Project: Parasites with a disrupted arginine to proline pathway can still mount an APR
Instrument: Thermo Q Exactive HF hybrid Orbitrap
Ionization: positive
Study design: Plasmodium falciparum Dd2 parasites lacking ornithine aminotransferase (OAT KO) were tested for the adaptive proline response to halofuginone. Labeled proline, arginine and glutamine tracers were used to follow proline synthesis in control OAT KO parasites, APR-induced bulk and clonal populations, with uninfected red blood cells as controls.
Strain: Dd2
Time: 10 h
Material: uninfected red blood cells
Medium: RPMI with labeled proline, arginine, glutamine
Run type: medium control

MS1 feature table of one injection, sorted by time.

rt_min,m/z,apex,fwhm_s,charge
8.50,199.157,1.9e6,4,2
8.50,152.022,1.8e6,1,1
8.50,136.048,3.8e6,1,-
8.50,133.074,1.6e6,2,-
8.51,90.055,2.4e6,2,1
8.52,152.022,2.6e6,4,-
8.52,416.197,2.0e6,4,1
8.52,117.068,1.8e6,5,-
8.52,192.015,1.1e6,4,-
8.52,307.110,1.1e6,4,1
8.52,438.179,9.3e5,4,1
8.52,301.101,9.1e5,3,-
8.52,323.083,9.0e5,4,-
8.52,176.041,8.9e5,4,-
8.52,219.142,8.2e5,4,-
8.52,432.171,6.4e5,4,-
8.52,454.153,6.1e5,4,-
8.52,114.066,6.1e5,5,-
8.52,207.988,5.4e5,5,-
8.52,171.030,4.3e5,5,-
8.53,133.074,2.3e6,3,1
8.54,231.116,7.2e5,74,-
8.55,90.055,1.4e6,2,-
8.55,144.982,8.2e5,8,-
8.55,184.986,1.7e6,7,-
8.55,176.103,4.8e5,4,-
8.56,102.128,1.1e6,3,-
8.56,141.000,5.8e5,10,-
8.56,195.088,5.2e5,12,-
8.56,199.056,4.7e5,1,-
8.57,74.096,3.4e6,5,-
8.57,187.225,1.4e6,3,-
8.57,313.148,7.8e5,3,1
8.57,172.133,6.2e5,7,-
8.57,184.986,1.8e6,2,-
8.57,124.087,1.8e6,1,-
8.57,102.128,1.2e6,2,-
8.57,291.166,9.5e5,3,1
8.58,182.079,2.9e6,1,-
8.58,100.076,2.8e6,2,1
8.58,200.051,1.5e6,1,-
8.58,158.027,1.5e6,2,-
8.59,100.076,2.8e6,2,-
8.59,118.086,8.3e5,8,-
8.59,186.981,7.5e5,8,-
8.60,161.100,2.2e6,3,1
8.60,187.225,1.3e6,2,-
8.60,133.080,1.0e6,2,-
8.60,130.159,6.5e5,13,-
8.60,357.142,5.9e5,3,1
8.60,341.168,5.6e5,3,1
8.61,74.096,3.3e6,2,-
8.61,102.128,1.1e6,3,-
8.61,146.980,4.2e5,7,-
8.62,196.170,2.9e6,13,-
8.62,144.982,9.7e5,2,-
8.62,143.959,8.4e5,9,1
8.62,440.138,7.8e5,9,2
8.62,130.159,6.7e5,1,-
8.62,125.986,6.1e5,12,1
8.62,100.076,3.0e6,3,-
8.62,105.110,1.6e6,3,-
8.62,186.981,9.7e5,2,-
8.62,118.086,8.9e5,4,-
8.63,74.096,3.4e6,3,-
8.63,182.079,2.9e6,2,-
8.63,124.087,1.5e6,2,-
8.63,140.996,5.1e5,8,-
8.63,184.986,2.2e6,3,-
8.64,158.027,1.5e6,6,-
8.64,143.959,8.7e5,3,-
8.64,141.000,5.9e5,5,-
8.64,130.159,5.8e5,2,1
8.64,102.128,1.2e6,4,-
8.64,130.159,7.3e5,8,-
8.65,105.110,1.4e6,3,-
8.65,144.982,9.2e5,2,-
8.65,139.988,6.0e5,12,-
8.65,216.063,1.1e6,3,1
8.66,124.087,1.4e6,5,-
8.66,199.056,8.0e5,2,-
8.66,118.065,4.8e5,1,-
8.67,170.033,2.3e6,3,-
8.67,184.986,2.1e6,1,-
8.67,186.981,9.0e5,4,1
8.67,144.982,8.5e5,1,-
8.68,74.096,3.3e6,2,-
8.68,255.101,1.2e6,5,1
8.69,100.076,2.8e6,2,-
8.69,143.959,8.7e5,3,-
8.69,216.063,7.0e5,2,-
8.69,184.986,2.1e6,1,-
8.70,74.096,3.3e6,2,-
8.71,262.128,1.4e6,1,-
8.72,100.076,2.9e6,2,-
8.72,118.065,5.1e5,4,-
8.72,184.986,2.1e6,2,-
8.72,118.086,1.0e6,2,-
8.72,144.982,9.1e5,3,-
8.72,151.035,5.9e5,1,-
8.73,105.110,7.4e5,3,-
8.73,139.988,4.6e5,3,-
8.73,140.996,4.3e5,1,1
8.73,247.166,3.4e6,1,-
8.73,100.076,2.7e6,1,-
8.73,124.087,1.2e6,1,-
8.73,186.981,8.2e5,3,-
8.73,125.986,5.5e5,6,-
8.73,146.980,4.1e5,1,-
8.74,187.225,1.3e6,3,-
8.74,102.128,1.1e6,5,-
8.74,143.959,8.0e5,4,-
8.74,151.035,2.5e6,1,-
8.74,176.128,1.6e6,1,-
8.74,202.144,1.4e6,2,-
8.75,74.096,3.2e6,4,-
8.75,187.225,1.2e6,1,-
8.76,198.053,1.3e6,5,-
8.76,124.087,1.1e6,2,-
8.76,144.982,9.1e5,2,-
8.76,118.065,5.2e5,2,-
8.76,247.166,3.1e6,5,-
8.76,100.076,2.8e6,3,-
8.76,184.986,1.9e6,2,-
8.76,202.144,1.6e6,3,1
8.76,130.159,6.9e5,1,-
8.77,129.066,9.7e5,1,-
8.78,118.086,1.0e6,2,-
8.78,144.982,9.3e5,3,-
8.79,110.009,2.9e6,3,-
8.79,184.986,1.5e6,3,-
8.79,160.097,8.0e5,6,-
8.79,130.159,7.1e5,3,-
8.79,221.170,9.7e5,4,2
8.79,210.089,5.7e5,16,-
8.80,173.137,6.3e5,1,1
8.80,214.085,4.0e5,5,-
8.80,166.053,4.0e5,2,-
8.80,158.027,1.5e6,4,-
8.80,105.110,4.0e5,3,-
8.80,110.009,2.9e6,1,1
8.80,129.066,2.6e6,2,1
8.80,186.149,4.5e5,4,-
8.81,170.033,5.7e5,2,-
8.81,186.981,5.4e5,10,-
8.81,128.019,1.4e6,4,1
8.81,118.065,5.0e5,1,-
8.82,143.959,5.7e5,10,-
8.82,112.006,4.2e5,13,-
8.82,166.053,5.1e5,4,1
8.83,242.079,1.3e6,2,1
8.83,132.077,3.1e6,2,-
8.83,118.086,1.2e6,2,-
8.83,144.982,9.6e5,3,-
8.83,187.225,1.3e6,2,-
8.84,216.085,9.1e5,4,-
8.84,141.000,5.6e5,13,-
8.84,128.019,1.3e6,2,-
8.85,110.009,3.0e6,4,-
8.85,197.173,4.7e5,36,-
8.85,247.166,2.3e6,7,-
8.85,242.079,1.6e6,2,-
8.85,184.986,1.4e6,5,-
8.85,85.028,1.2e6,4,1
8.85,124.087,1.1e6,1,-
8.85,226.105,1.1e6,4,1
8.85,205.120,6.8e5,4,-
8.86,118.065,5.3e5,5,-
8.87,132.077,2.1e6,2,-
8.87,196.170,2.9e6,17,-
8.87,128.019,1.2e6,6,1
8.87,206.130,7.8e5,4,1
8.87,130.159,7.3e5,5,-
8.88,124.087,1.1e6,2,-
8.88,144.982,8.0e5,1,-
8.88,153.033,7.3e5,1,-
8.88,176.128,1.0e6,3,-
8.89,100.076,2.9e6,5,-
8.90,132.077,1.7e6,1,-
8.90,153.033,7.4e5,5,-
8.90,84.960,5.3e5,2,-
8.90,74.096,3.3e6,2,-
8.90,118.086,1.5e6,4,1
8.90,102.128,1.2e6,5,-
8.90,172.133,1.1e6,3,-
8.90,210.089,5.0e5,13,-
8.90,300.120,3.9e5,4,-
8.91,187.225,1.6e6,7,1
8.91,130.159,8.1e5,3,-
8.91,230.113,7.5e5,4,-
8.91,199.189,6.2e5,55,-
8.91,195.088,5.5e5,29,-
8.92,158.027,1.7e6,5,-
8.92,125.986,3.8e6,2,-
8.92,84.960,1.6e6,1,-
8.92,141.000,5.9e5,6,-
8.93,118.065,5.4e5,7,-
8.94,184.986,9.6e5,6,-
8.94,156.042,8.3e5,2,-
8.94,147.114,5.6e5,4,-
8.95,118.086,2.4e6,2,-
8.95,124.087,1.1e6,18,-
8.95,172.133,8.4e5,12,-
8.95,130.159,7.5e5,2,-
8.95,188.128,6.0e5,1,-
8.96,102.128,1.2e6,3,-
8.96,144.982,9.0e5,7,1
8.97,118.086,3.5e6,1,-
8.97,74.096,3.2e6,11,-
8.97,84.960,2.7e6,3,-
8.97,74.096,2.8e6,2,-
8.97,156.042,1.5e6,2,-
8.97,158.027,1.4e6,5,-
8.97,132.077,8.6e5,3,-
8.98,163.116,2.1e6,1,-
8.98,110.009,1.3e6,3,-
9.00,143.997,1.1e6,6,-
9.00,248.149,1.1e6,5,-
9.00,184.094,5.8e5,2,1
9.01,200.068,1.5e6,4,-
9.01,200.128,4.7e5,5,1
9.02,147.121,1.8e6,1,-
9.03,156.042,2.9e6,2,-
9.03,104.107,1.6e6,7,-
9.03,216.085,1.1e6,3,-
9.03,119.090,7.3e5,4,-
9.03,184.094,6.4e5,2,-
9.03,141.000,5.6e5,3,-
9.03,84.960,3.2e6,4,-
9.04,187.225,1.4e6,3,-
9.04,102.128,1.1e6,3,-
9.04,143.997,1.1e6,3,-
9.04,130.159,8.0e5,5,-
9.04,147.121,1.3e6,4,-
9.04,140.068,5.1e5,2,-
9.04,158.027,1.9e6,3,-
9.05,189.132,9.3e5,1,-
9.05,131.118,3.6e6,1,-
9.05,110.009,6.0e5,7,-
9.06,130.159,6.7e5,1,-
9.06,196.170,2.9e6,7,-
9.06,189.131,6.7e5,2,-
9.06,152.947,5.7e5,6,-
9.06,138.055,4.1e5,4,1
9.07,143.997,1.1e6,1,-
9.07,156.042,3.8e6,3,-
9.07,102.128,1.1e6,3,-
9.08,187.225,1.4e6,1,-
9.08,288.289,4.8e5,40,-
9.08,143.997,1.1e6,2,-
9.09,144.982,8.8e5,5,-
9.09,100.076,2.9e6,5,-
9.10,84.960,2.9e6,2,-
9.10,184.986,5.0e5,8,-
9.10,132.121,1.7e6,3,1
9.11,202.144,3.9e5,5,-
9.11,188.128,1.7e6,3,-
9.12,196.170,2.5e6,2,-
9.14,265.177,4.5e5,14,-
9.15,344.090,4.9e5,4,-
9.16,84.960,3.3e6,6,-
9.16,162.112,2.8e6,3,-
9.16,100.076,2.7e6,1,-
9.18,100.076,2.7e6,2,-
9.19,141.000,7.8e5,10,-
9.19,158.027,1.8e6,7,-
9.19,216.085,1.2e6,35,-
9.20,119.083,1.2e6,2,-
9.21,100.076,2.9e6,3,-
9.21,162.112,2.4e6,4,-
9.21,102.128,1.1e6,2,-
9.22,84.960,2.8e6,3,-
9.23,199.189,5.4e5,9,-
9.24,187.225,1.4e6,10,-
9.24,162.112,1.9e6,4,-
9.24,132.077,1.1e6,1,-
9.24,144.982,9.4e5,12,-
9.24,141.959,9.2e5,1,-
9.24,124.087,8.9e5,5,-
9.24,182.985,7.7e5,1,-
9.24,239.106,7.0e5,1,1
9.25,102.128,1.1e6,2,-
9.25,104.107,8.6e5,6,1
9.25,196.170,3.0e6,5,-
9.25,74.096,2.9e6,6,-
9.25,199.189,5.4e5,1,1
9.27,375.223,6.8e5,6,1
9.27,195.088,5.2e5,26,-
9.27,84.960,2.4e6,5,-
9.27,143.997,8.9e5,7,-
9.27,130.159,7.0e5,2,-
9.28,141.000,5.4e5,2,-
9.28,74.096,2.8e6,3,-
9.29,100.076,2.9e6,3,-
9.30,100.076,2.6e6,1,-
9.31,157.170,1.8e6,2,1
9.32,156.042,1.6e6,2,-
9.32,247.166,1.0e6,1,-
9.32,215.075,8.5e5,1,-
9.32,130.159,6.9e5,9,-
9.32,178.116,5.1e5,1,-
9.32,146.117,1.2e6,1,-
9.33,167.013,3.1e6,4,-
9.33,162.112,1.1e6,5,-
9.33,132.102,7.9e5,1,-
9.33,158.027,1.9e6,6,-
9.34,200.128,8.2e5,2,-
9.34,141.000,7.1e5,2,-
9.34,175.119,3.3e6,2,-
9.34,102.128,1.1e6,8,-
9.34,131.118,9.8e5,1,-
9.35,187.225,1.5e6,8,-
9.35,146.117,1.1e6,7,-
9.36,176.122,2.6e6,3,1
9.36,199.101,2.5e6,6,1
9.36,84.960,2.0e6,5,-
9.36,160.093,4.3e5,5,-
9.36,132.102,3.5e6,2,1
9.36,130.098,6.1e5,6,-
9.36,261.071,6.0e5,4,-
9.37,100.076,3.2e6,3,-
9.37,215.075,1.8e6,5,1
9.37,178.116,1.7e6,4,1
9.37,375.213,1.4e6,3,1
9.37,200.128,1.1e6,4,-
9.37,176.116,7.9e5,4,-
9.37,141.000,6.6e5,2,-
9.39,175.119,3.0e6,3,-
9.39,318.213,4.2e5,4,-
9.39,141.959,2.5e6,1,-
9.39,247.166,1.2e6,27,-
9.39,104.107,7.6e5,12,-
9.40,146.980,4.0e5,22,-
9.40,158.027,1.9e6,7,-
9.40,141.000,6.4e5,2,-
9.40,166.084,3.8e6,3,1
9.40,74.096,2.9e6,6,-
9.40,182.058,2.4e6,5,1
9.40,156.077,2.4e6,2,-
9.40,145.099,1.1e6,4,-
9.40,325.152,9.6e5,4,1
9.40,287.196,7.7e5,3,1
9.40,283.162,6.0e5,4,1
9.41,118.065,6.4e5,7,-
9.41,84.081,4.0e5,3,-
9.43,100.076,3.0e6,2,-
9.43,178.123,2.6e6,3,-
9.44,167.013,2.4e6,19,-
9.44,143.997,5.5e5,17,-
9.44,158.118,8.1e5,2,1
9.45,172.133,7.8e5,7,-
9.45,141.959,5.3e5,2,-
9.45,118.071,2.5e6,1,-
9.46,141.000,5.5e5,2,-
9.46,158.118,8.8e5,2,-
9.46,130.159,7.2e5,2,-
9.47,117.087,1.2e6,2,1
9.47,166.084,9.6e5,3,-
9.47,124.087,8.8e5,9,-
9.47,100.076,3.0e6,7,-
9.47,110.071,6.7e5,3,-
9.48,178.059,5.1e5,3,-
9.48,176.122,7.7e5,2,1
9.49,187.225,1.5e6,4,-
9.49,140.068,4.9e5,11,-
9.50,117.087,1.8e6,4,-
9.50,124.087,8.0e5,1,-
9.50,130.159,7.9e5,2,-
9.50,172.133,7.4e5,3,-
9.50,133.097,5.2e5,6,-
9.50,131.118,4.4e5,8,-
9.50,117.074,4.1e5,3,-
9.50,116.071,4.0e5,7,-
9.50,74.096,2.6e6,3,-
9.50,110.071,7.2e5,6,-
9.50,233.161,6.1e5,11,-
9.50,158.027,1.5e6,4,-
9.50,102.128,1.1e6,4,-
9.50,141.000,6.1e5,8,-
9.52,199.101,6.6e5,2,-
9.52,199.189,4.8e5,1,-
9.53,178.123,1.2e6,1,-
9.53,147.113,3.9e5,1,-
9.54,130.159,8.0e5,3,-
9.54,172.133,7.5e5,2,-
9.55,100.076,2.9e6,4,-
9.55,118.065,5.4e5,3,-
9.56,130.086,1.7e6,1,-
9.56,187.225,1.4e6,3,-
9.56,117.087,1.2e6,2,-
9.56,195.088,4.4e5,3,-
9.57,158.027,1.6e6,3,-
9.58,199.101,8.1e5,5,-
9.58,187.225,1.5e6,3,-
9.58,124.087,8.3e5,4,-
9.58,172.133,7.6e5,2,-
9.58,196.170,3.1e6,46,-
9.58,130.159,7.6e5,2,-
9.58,84.081,7.4e5,5,-
9.58,215.075,7.3e5,6,-
